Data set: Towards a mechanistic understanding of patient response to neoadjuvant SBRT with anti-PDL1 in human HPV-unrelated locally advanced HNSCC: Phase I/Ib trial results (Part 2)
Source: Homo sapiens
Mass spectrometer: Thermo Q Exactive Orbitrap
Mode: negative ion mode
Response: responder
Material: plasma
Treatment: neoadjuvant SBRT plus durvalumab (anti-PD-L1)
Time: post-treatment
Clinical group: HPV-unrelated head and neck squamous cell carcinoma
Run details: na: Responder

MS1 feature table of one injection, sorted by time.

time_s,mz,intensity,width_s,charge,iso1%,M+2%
74,125.034,9.7e4,53,-,-,-
74,111.019,9.4e4,51,-,-,-
74,96.008,7.1e4,53,-,-,-
74,193.910,7.0e4,47,-,-,-
74,135.893,6.5e4,34,-,-,-
74,178.942,5.6e4,42,-,-,-
74,165.041,4.0e4,20,-,-,-
74,141.029,3.0e4,50,-,-,-
74,99.924,2.9e4,21,-,-,-
74,164.894,2.9e4,58,-,-,-
74,220.886,2.5e4,47,-,-,-
74,325.818,1.0e4,30,-,-,-
74,116.070,9.2e3,8,-,-,-
74,176.950,9.0e3,29,-,-,-
74,232.974,8.9e3,9,-,-,-
74,187.987,8.5e3,10,-,-,-
74,142.019,8.2e3,8,-,-,-
74,165.930,8.0e3,3,-,-,-
74,154.025,7.7e3,14,-,-,-
74,176.045,6.9e3,12,-,-,-
74,212.932,6.6e3,2,-,-,-
74,134.071,6.5e3,4,-,-,-
74,163.839,6.2e3,6,-,-,-
74,108.019,8.2e4,54,-,-,-
74,203.082,3.5e4,19,-,-,-
74,115.014,3.0e4,54,-,-,-
74,138.030,3.0e4,48,-,-,-
74,85.998,1.3e4,13,-,-,-
74,94.040,9.1e3,13,-,-,-
74,137.054,7.4e3,28,-,-,-
74,142.995,7.3e3,6,-,-,-
74,109.998,6.0e3,7,-,-,-
74,191.946,5.4e3,4,-,-,-
75,294.029,1.6e4,14,-,-,-
75,115.989,9.7e3,11,-,-,-
75,197.042,9.3e3,6,-,-,-
75,150.937,6.5e3,5,-,-,-
75,180.040,5.9e3,4,-,-,-
75,106.003,5.5e3,5,-,-,-
76,194.923,7.1e3,3,-,-,-
76,144.040,6.6e3,4,-,-,-
76,152.938,6.0e3,6,-,-,-
76,91.029,1.9e5,4,-,-,-
76,129.018,1.1e4,7,-,-,-
76,282.916,6.2e3,4,-,-,-
76,153.066,6.2e3,3,-,-,-
76,131.983,5.9e3,4,-,-,-
78,93.027,1.2e4,44,-,-,-
78,194.056,7.1e3,27,-,-,-
78,76.011,6.1e3,4,-,-,-
79,89.924,7.9e3,10,-,-,-
79,130.013,5.5e3,4,-,-,-
80,147.044,2.8e4,14,-,-,-
80,154.946,8.1e3,34,-,-,-
80,255.822,6.4e3,5,-,-,-
80,144.040,5.2e3,6,-,-,-
80,91.029,1.8e5,3,-,-,-
80,83.049,1.2e5,6,-,-,-
80,271.080,6.7e4,6,1,11,-
80,156.894,4.8e4,57,-,-,-
80,145.049,4.4e4,8,-,-,-
80,167.031,2.2e4,11,-,-,-
80,287.045,1.9e4,10,-,-,-
80,333.050,1.5e4,7,-,-,-
80,81.033,1.2e4,8,-,-,-
80,285.095,1.1e4,6,-,-,-
80,217.107,7.9e3,25,-,-,-
80,158.938,7.5e3,5,-,-,-
80,159.040,7.0e3,7,-,-,-
80,96.027,6.3e3,10,-,-,-
80,190.967,5.5e3,5,-,-,-
81,140.985,4.0e4,42,-,-,-
81,117.029,1.6e4,48,-,-,-
81,261.051,1.4e4,6,-,-,-
81,225.074,1.0e4,18,-,-,-
81,140.070,7.7e3,15,-,-,-
81,217.071,6.4e3,3,-,-,-
81,123.019,3.3e4,53,-,-,-
81,88.986,3.2e4,35,-,-,-
81,178.050,3.1e4,7,-,-,-
81,232.059,3.1e4,14,-,-,-
81,299.802,2.4e4,49,-,-,-
81,146.922,2.3e4,41,-,-,-
81,309.823,1.9e4,50,-,-,-
81,348.000,1.4e4,50,-,-,-
81,114.029,1.2e4,47,-,-,-
81,129.018,1.0e4,2,-,-,-
81,216.853,8.4e3,30,-,-,-
81,176.970,6.7e3,6,-,-,-
82,588.126,2.0e4,5,-,-,-
82,293.559,9.1e3,4,-,-,-
82,124.998,7.7e3,16,-,-,-
82,180.040,7.6e3,4,-,-,-
82,173.117,7.1e3,9,-,-,-
82,116.070,6.4e3,6,-,-,-
82,214.072,5.9e3,4,-,-,-
82,140.001,5.7e3,3,-,-,-
83,131.035,1.3e4,5,-,-,-
83,239.077,6.4e3,6,-,-,-
83,175.963,5.9e3,4,-,-,-
83,97.028,7.8e3,27,-,-,-
83,96.976,7.3e3,18,-,-,-
83,123.038,5.8e3,4,-,-,-
84,190.050,8.0e3,10,-,-,-
84,302.952,7.4e3,7,-,-,-
84,108.027,6.4e3,8,-,-,-
84,101.974,6.3e3,9,-,-,-
84,310.931,6.1e3,2,-,-,-
84,143.034,5.8e3,4,-,-,-
84,440.859,5.3e3,3,-,-,-
84,187.987,4.9e3,3,-,-,-
85,172.957,2.3e4,38,-,-,-
85,347.003,9.6e3,38,-,-,-
85,73.039,3.7e4,41,-,-,-
85,132.029,1.8e4,48,-,-,-
85,144.044,7.1e3,4,-,-,-
86,201.112,3.0e4,11,-,-,-
86,204.980,2.3e4,5,-,-,-
86,131.035,1.1e4,9,-,-,-
86,140.001,8.5e3,11,-,-,-
86,66.016,8.2e3,35,-,-,-
86,163.839,8.2e3,21,-,-,-
86,151.039,7.9e3,6,-,-,-
86,158.938,6.6e3,17,-,-,-
86,150.001,6.4e3,6,-,-,-
86,149.060,6.0e3,5,-,-,-
86,232.921,5.8e3,2,-,-,-
87,91.029,1.9e5,10,-,-,-
87,103.002,3.4e4,35,-,-,-
87,154.025,7.2e3,5,-,-,-
87,167.045,6.6e3,19,-,-,-
87,125.023,6.3e3,7,-,-,-
87,197.807,1.9e4,15,-,-,-
87,227.916,1.8e4,43,-,-,-
87,150.888,1.6e4,36,-,-,-
87,240.981,6.3e3,5,-,-,-
87,105.029,5.9e3,5,-,-,-
87,176.045,5.5e3,8,-,-,-
88,165.836,8.1e3,18,-,-,-
88,280.989,5.8e3,6,-,-,-
89,195.065,2.4e4,6,-,-,-
89,260.941,9.7e3,22,-,-,-
89,129.018,8.5e3,5,-,-,-
89,108.027,6.9e3,2,-,-,-
89,190.967,6.1e3,4,-,-,-
89,98.011,8.5e3,4,-,-,-
90,142.965,5.3e3,3,-,-,-
90,130.013,6.7e3,5,-,-,-
90,89.924,4.8e3,4,-,-,-
91,180.040,7.0e3,16,-,-,-
91,125.054,6.2e3,8,-,-,-
91,146.996,5.8e3,9,-,-,-
91,216.966,5.7e3,11,-,-,-
91,118.013,8.3e3,35,-,-,-
91,178.932,7.2e3,5,-,-,-
92,76.986,5.4e4,37,-,-,-
92,343.025,4.2e4,6,-,-,-
92,195.810,1.5e4,11,-,-,-
92,243.909,1.2e4,37,-,-,-
92,156.040,1.2e4,39,-,-,-
92,129.018,1.1e4,4,-,-,-
92,199.804,1.0e4,15,-,-,-
92,118.898,1.0e4,4,-,-,-
92,161.979,7.5e3,7,-,-,-
92,96.027,7.0e3,3,-,-,-
92,171.040,5.7e3,8,-,-,-
92,123.007,5.4e3,3,-,-,-
92,169.122,5.3e3,3,-,-,-
92,115.002,7.8e3,14,-,-,-
92,138.889,5.6e3,5,-,-,-
92,210.958,5.6e3,9,-,-,-
93,116.070,5.4e3,6,-,-,-
93,108.027,5.2e3,8,-,-,-
93,239.077,5.6e3,4,-,-,-
93,168.948,5.4e3,3,-,-,-
94,204.991,7.8e3,18,-,-,-
94,154.050,5.2e3,4,-,-,-
94,190.986,6.4e3,5,-,-,-
95,131.035,9.9e3,4,-,-,-
95,264.836,9.2e3,28,-,-,-
95,82.016,7.2e3,11,-,-,-
95,171.955,7.1e3,15,-,-,-
95,260.902,5.6e3,12,-,-,-
96,188.985,1.2e5,6,1,6,-
96,129.018,1.0e4,5,-,-,-
96,210.925,8.4e3,31,-,-,-
96,144.040,6.7e3,11,-,-,-
96,134.046,5.9e3,3,-,-,-
96,143.045,2.1e4,51,-,-,-
96,162.933,1.3e4,45,-,-,-
96,147.920,8.8e3,25,-,-,-
96,186.953,7.3e3,17,-,-,-
96,192.958,6.8e3,12,-,-,-
96,377.004,6.1e3,6,-,-,-
97,84.021,1.6e4,50,-,-,-
97,130.965,1.0e4,39,-,-,-
97,203.022,7.1e3,9,-,-,-
97,107.925,6.6e3,12,-,-,-
97,255.822,6.0e3,3,-,-,-
98,131.034,8.8e3,6,-,-,-
98,222.884,8.6e3,35,-,-,-
98,107.011,8.3e3,15,-,-,-
99,220.960,2.1e4,45,-,-,-
99,131.045,1.1e4,39,-,-,-
99,88.039,7.3e3,14,-,-,-
99,275.930,6.0e3,4,-,-,-
99,217.107,5.9e3,2,-,-,-
99,187.987,5.6e3,12,-,-,-
99,142.899,8.2e4,47,-,-,-
99,88.002,5.3e4,50,-,-,-
99,129.029,4.2e4,51,-,-,-
99,174.889,4.1e4,42,-,-,-
99,90.018,3.9e4,37,-,-,-
99,155.045,2.5e4,51,-,-,-
99,96.019,2.2e4,52,-,-,-
99,69.016,1.8e4,51,-,-,-
99,99.027,1.7e4,26,-,-,-
99,196.910,1.7e4,49,-,-,-
99,100.022,1.5e4,19,-,-,-
99,190.975,1.4e4,42,-,-,-
99,170.056,1.3e4,43,-,-,-
99,142.025,1.3e4,38,-,-,-
99,218.949,9.8e3,6,-,-,-
99,240.981,9.6e3,7,-,-,-
99,106.013,9.6e3,36,-,-,-
99,108.044,9.5e3,40,-,-,-
99,119.946,9.1e3,7,-,-,-
99,208.939,8.9e3,33,-,-,-
99,153.066,8.8e3,15,-,-,-
99,123.008,8.5e3,8,-,-,-
99,220.995,7.3e3,12,-,-,-
99,161.979,6.4e3,3,-,-,-
99,159.030,6.2e3,7,-,-,-
99,154.025,6.2e3,8,-,-,-
99,434.724,6.1e3,3,-,-,-
99,123.038,5.2e3,3,-,-,-
99,218.982,2.2e4,40,-,-,-
99,288.778,1.4e4,52,-,-,-
99,168.040,1.1e4,47,-,-,-
99,119.060,8.3e3,9,-,-,-
99,131.983,5.2e3,5,-,-,-
100,256.959,5.0e4,9,-,-,-
100,128.958,2.5e4,6,-,-,-
100,104.952,2.4e4,6,-,-,-
100,127.013,2.4e4,54,-,-,-
100,154.897,1.1e4,28,-,-,-
100,194.923,1.0e4,25,-,-,-
100,189.966,9.0e3,40,-,-,-
100,222.955,8.7e3,25,-,-,-
100,142.019,8.5e3,8,-,-,-
100,144.029,7.7e3,8,-,-,-
100,125.023,7.0e3,8,-,-,-
100,139.039,6.4e3,3,-,-,-
100,84.027,6.5e4,54,-,-,-
100,100.003,6.5e4,57,-,-,-
100,116.034,5.5e4,42,-,-,-
100,189.974,5.3e4,43,-,-,-
100,102.018,4.9e4,42,-,-,-
100,149.936,3.6e4,31,-,-,-
100,163.951,3.0e4,44,-,-,-
100,221.957,2.7e4,47,-,-,-
100,207.941,2.5e4,39,-,-,-
100,113.988,2.3e4,6,-,-,-
100,91.002,2.0e4,20,-,-,-
100,282.936,1.9e4,7,-,-,-
100,157.011,1.8e4,6,-,-,-
100,180.972,1.6e4,6,-,-,-
100,91.930,1.5e4,47,-,-,-
100,124.039,1.4e4,51,-,-,-
100,324.946,1.2e4,5,-,-,-
100,128.003,1.1e4,8,-,-,-
100,116.078,1.0e4,31,-,-,-
100,116.971,8.1e3,5,-,-,-
100,144.110,7.6e3,30,-,-,-
100,207.105,7.4e3,12,-,-,-
100,248.960,7.3e3,4,-,-,-
100,175.950,7.3e3,22,-,-,-
100,125.054,6.9e3,3,-,-,-
100,165.930,6.8e3,4,-,-,-
100,130.013,6.8e3,4,-,-,-
100,172.141,6.7e3,7,-,-,-
100,280.920,6.5e3,5,-,-,-
100,120.953,6.5e3,4,-,-,-
100,194.988,6.2e3,5,-,-,-
100,146.995,5.0e3,3,-,-,-
101,192.928,1.6e4,9,-,-,-
101,104.010,1.0e4,6,-,-,-
101,232.997,8.2e3,18,-,-,-
101,171.001,8.1e3,3,-,-,-
101,175.963,7.1e3,6,-,-,-
101,94.040,7.0e3,21,-,-,-
101,284.990,7.0e3,8,-,-,-
101,107.995,1.0e4,10,-,-,-
101,121.998,9.2e3,9,-,-,-
102,178.948,3.7e4,21,-,-,-
102,304.914,2.9e4,13,-,-,-
102,192.964,2.6e4,42,-,-,-
102,310.931,1.6e4,6,-,-,-
102,204.966,1.3e4,19,-,-,-
102,161.947,8.6e3,17,-,-,-
102,242.943,9.1e4,8,-,-,-
102,193.926,2.9e4,31,-,-,-
102,246.886,1.5e4,28,-,-,-
102,283.264,1.3e4,54,-,-,-
102,190.928,1.2e4,42,-,-,-
102,288.936,8.6e3,26,-,-,-
103,164.926,1.4e5,21,-,-,-
103,115.919,7.8e4,40,-,-,-
103,140.001,7.5e3,5,-,-,-
103,95.024,1.6e5,51,-,-,-
103,137.034,5.2e4,53,-,-,-
103,101.034,4.8e4,50,-,-,-
103,119.024,3.2e4,56,-,-,-
103,145.061,3.1e4,1,-,-,-
103,232.028,3.1e4,3,-,-,-
103,130.086,2.8e4,1,-,-,-
103,150.030,2.2e4,52,-,-,-
104,187.097,2.0e5,3,-,-,-
104,136.050,1.3e5,47,-,-,-
104,271.070,1.0e5,2,-,-,-
104,131.070,6.6e4,1,-,-,-
104,195.066,6.2e4,5,-,-,-
104,140.045,5.0e4,44,-,-,-
104,159.938,2.9e4,2,-,-,-
104,185.154,1.7e4,27,-,-,-
104,680.249,1.9e5,1,-,-,-
104,74.005,1.9e5,1,-,-,-
104,193.050,1.7e5,2,-,-,-
104,217.107,1.7e5,1,-,-,-
104,204.066,1.5e5,2,-,-,-
104,72.997,1.4e5,1,-,-,-
104,74.005,1.3e5,1,-,-,-
104,93.033,1.3e5,1,-,-,-
104,552.192,9.3e4,1,-,-,-
104,444.090,6.5e4,2,-,-,-
104,242.140,5.0e4,1,-,-,-
104,158.027,4.8e4,2,-,-,-
104,114.037,3.9e4,1,-,-,-
104,218.996,2.0e5,1,-,-,-
104,259.155,1.7e5,2,-,-,-
104,246.075,1.5e5,1,-,-,-
104,298.807,1.5e5,52,-,-,-
104,160.934,1.5e5,2,-,-,-
104,174.055,1.4e5,1,-,-,-
104,100.932,1.3e5,8,-,-,-
104,310.658,1.3e5,1,-,-,-
104,232.059,1.1e5,1,-,-,-
104,322.123,1.1e5,2,-,-,-
104,79.955,8.7e4,2,-,-,-
104,430.105,8.1e4,1,-,-,-
104,99.984,7.8e4,1,-,-,-
104,105.044,7.5e4,7,-,-,-
104,411.098,7.1e4,2,-,-,-
104,389.182,6.2e4,1,-,-,-
104,183.925,6.2e4,43,-,-,-
104,273.134,5.7e4,3,-,-,-
104,245.103,5.2e4,1,-,-,-
104,385.150,5.1e4,1,-,-,-
104,65.997,5.0e4,54,-,-,-
104,275.150,4.8e4,3,-,-,-
104,271.119,3.9e4,2,-,-,-
104,235.973,3.8e4,49,-,-,-
104,108.055,3.7e4,2,-,-,-
104,149.046,3.7e4,5,-,-,-
104,139.050,3.5e4,53,-,-,-
104,167.070,3.2e4,2,-,-,-
104,253.107,3.2e4,2,-,-,-
104,244.931,3.0e4,40,-,-,-
104,94.028,2.4e4,9,-,-,-
104,146.035,2.4e4,11,-,-,-
105,188.951,2.2e5,1,-,-,-
105,257.139,1.9e5,2,-,-,-
105,319.663,1.9e5,1,-,-,-
105,397.150,1.8e5,2,-,-,-
105,127.039,1.7e5,2,-,-,-
105,190.948,1.6e5,1,-,-,-
105,234.131,1.5e5,1,-,-,-
105,71.048,1.5e5,1,-,-,-
105,213.113,1.5e5,2,-,-,-
105,302.151,1.5e5,1,-,-,-
105,262.620,1.4e5,1,-,-,-
105,143.070,1.4e5,4,-,-,-
105,189.112,1.2e5,2,-,-,-
105,539.249,1.1e5,1,-,-,-
105,541.265,1.1e5,2,-,-,-
105,229.107,1.1e5,2,-,-,-
105,406.060,9.3e4,2,-,-,-
105,211.097,6.9e4,2,-,-,-
105,225.113,6.8e4,2,-,-,-
105,197.081,6.5e4,3,-,-,-
105,258.171,6.5e4,2,-,-,-
105,299.150,5.3e4,2,-,-,-
105,209.081,4.9e4,1,-,-,-
105,133.039,4.8e4,4,-,-,-
105,287.150,4.6e4,5,-,-,-
105,71.012,4.5e4,59,-,-,-
105,241.108,4.0e4,3,-,-,-
105,181.086,3.9e4,2,-,-,-
105,164.045,3.8e4,26,-,-,-
105,125.096,2.3e4,2,-,-,-
